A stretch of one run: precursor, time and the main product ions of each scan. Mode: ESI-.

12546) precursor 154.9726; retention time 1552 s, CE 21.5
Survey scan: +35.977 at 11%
58.9899 : 120
60.9856 : 260
68.9942 : 164
109.0069 : 34
110.9827 : 26
111.0805 : 20
112.9842 : 999
154.9725 : 35

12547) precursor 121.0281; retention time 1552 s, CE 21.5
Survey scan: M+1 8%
50.1100 : 28
54.4790 : 26
64.9924 : 27
65.3899 : 31
70.1981 : 136
70.2025 : 149
98.0966 : 34
107.6357 : 30
121.0281 : 999

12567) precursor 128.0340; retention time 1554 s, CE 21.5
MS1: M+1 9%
54.0547 : 91
70.7099 : 500
70.7141 : 240
74.0563 : 92
86.5740 : 95
87.3739 : 93
93.1486 : 102
113.7948 : 110
128.0340 : 999

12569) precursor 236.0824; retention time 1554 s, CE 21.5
91.9299 : 178
103.9186 : 254
146.9365 : 95
163.1544 : 98
174.0089 : 205
176.0237 : 578
178.0397 : 999
203.8999 : 100
203.9403 : 166
204.9403 : 146
236.0820 : 209

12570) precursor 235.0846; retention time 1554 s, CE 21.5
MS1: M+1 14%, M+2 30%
90.9321 : 368
98.9473 : 461
102.9321 : 244
103.9189 : 180
128.9848 : 269
145.0153 : 999
146.9585 : 676
160.8900 : 135
173.0104 : 219
178.0395 : 192
202.9385 : 357
203.9402 : 196

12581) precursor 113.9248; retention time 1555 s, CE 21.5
56.9787 : 26
57.0329 : 27
59.0486 : 31
68.9942 : 999
69.0274 : 27
69.9975 : 928
70.0840 : 291
113.9248 : 381

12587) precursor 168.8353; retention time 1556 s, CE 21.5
71.0486 : 66
93.8587 : 44
125.0958 : 999
157.0875 : 40
168.8351 : 571

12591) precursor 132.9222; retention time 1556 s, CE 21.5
100.9320 : 63
115.9193 : 999
116.9193 : 41
132.9222 : 210

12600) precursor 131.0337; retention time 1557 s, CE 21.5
53.9996 : 177
70.9171 : 999
85.0641 : 275
87.0434 : 621
99.9242 : 316
102.9867 : 155
113.9249 : 849
131.0341 : 395

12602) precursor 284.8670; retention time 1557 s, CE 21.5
112.9838 : 234
158.8900 : 103
225.9284 : 46
252.8769 : 999
274.8885 : 41

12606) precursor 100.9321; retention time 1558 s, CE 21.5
71.0096 : 34
71.0138 : 60
100.9321 : 999

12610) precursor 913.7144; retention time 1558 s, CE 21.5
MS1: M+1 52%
75.0461 : 644
81.9059 : 596
163.8545 : 673
181.2161 : 623
184.9178 : 675
215.2086 : 658
231.8993 : 697
251.1248 : 771
311.2935 : 812
442.1089 : 999
479.2280 : 774
525.2177 : 814
595.2446 : 723
614.5364 : 865
668.7724 : 972
844.2833 : 829

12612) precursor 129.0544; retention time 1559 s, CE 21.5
55.0490 : 385
61.9868 : 999
85.0277 : 899

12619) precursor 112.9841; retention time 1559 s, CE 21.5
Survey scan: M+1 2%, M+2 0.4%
68.9942 : 999
112.9842 : 100

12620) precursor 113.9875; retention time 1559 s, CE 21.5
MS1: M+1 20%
59.0488 : 37
68.9942 : 999
69.9976 : 946
97.9295 : 59
113.9875 : 162

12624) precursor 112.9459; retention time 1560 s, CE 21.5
68.9942 : 999

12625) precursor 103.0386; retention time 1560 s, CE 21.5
57.0331 : 999
59.0486 : 256
61.9869 : 177
71.0445 : 530
103.0385 : 334

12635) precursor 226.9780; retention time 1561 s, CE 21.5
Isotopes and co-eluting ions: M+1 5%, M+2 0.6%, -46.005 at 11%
68.9942 : 70
112.9841 : 999

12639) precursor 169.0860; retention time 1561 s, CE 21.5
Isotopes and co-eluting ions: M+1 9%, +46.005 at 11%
53.0080 : 47
71.0486 : 80
125.0958 : 999
134.8641 : 53
169.0858 : 451

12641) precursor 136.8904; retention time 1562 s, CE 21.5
93.0330 : 108
93.0443 : 73
136.8904 : 999

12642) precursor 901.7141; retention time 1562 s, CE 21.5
66.1061 : 206
68.2520 : 209
70.4235 : 768
70.4279 : 999
97.2660 : 249
124.4503 : 231
135.9958 : 205
166.7188 : 219
223.2387 : 235
619.7955 : 246

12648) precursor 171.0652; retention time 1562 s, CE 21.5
58.0164 : 135
70.0943 : 835
70.0986 : 533
112.9843 : 214
127.0752 : 999
127.1115 : 184
171.0651 : 424

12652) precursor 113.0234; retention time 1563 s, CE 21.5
68.9942 : 999

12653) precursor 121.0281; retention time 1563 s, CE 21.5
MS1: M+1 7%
69.6328 : 382
80.2022 : 25
94.0282 : 36
97.2654 : 35
99.5418 : 25
99.6929 : 23
116.9868 : 19
121.0280 : 999

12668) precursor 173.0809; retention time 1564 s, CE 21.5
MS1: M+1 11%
59.0123 : 75
71.0752 : 274
84.9320 : 44
111.0801 : 527
129.8780 : 102
142.8285 : 46
145.0347 : 45
173.0807 : 999

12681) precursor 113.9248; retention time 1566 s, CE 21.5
57.0330 : 34
59.0486 : 49
60.9334 : 23
68.9942 : 999
69.9975 : 899
97.9297 : 46
113.9249 : 337

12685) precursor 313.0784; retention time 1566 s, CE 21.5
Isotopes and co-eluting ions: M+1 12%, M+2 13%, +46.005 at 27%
67.9351 : 42
68.0552 : 39
75.0071 : 138
88.1140 : 42
91.0205 : 999
243.0966 : 43
297.0475 : 93

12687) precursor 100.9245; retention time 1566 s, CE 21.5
99.9242 : 348
100.9245 : 464
100.9321 : 999
100.9445 : 320
101.0228 : 20

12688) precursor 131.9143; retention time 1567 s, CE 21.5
70.8990 : 34
91.9684 : 33
99.9244 : 86
100.9325 : 65
115.9192 : 999

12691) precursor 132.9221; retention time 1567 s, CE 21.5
100.9319 : 49
115.9193 : 999
116.9194 : 38
132.9221 : 215

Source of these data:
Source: Solanum lycopersicum
Acquired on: Thermo Q Exactive Plus Orbitrap
Method: C30 reversed phase, negative mode
Treatment: hypoxia (48 h waterlogging)
Strain: Moneymaker
Material: roots
Extract: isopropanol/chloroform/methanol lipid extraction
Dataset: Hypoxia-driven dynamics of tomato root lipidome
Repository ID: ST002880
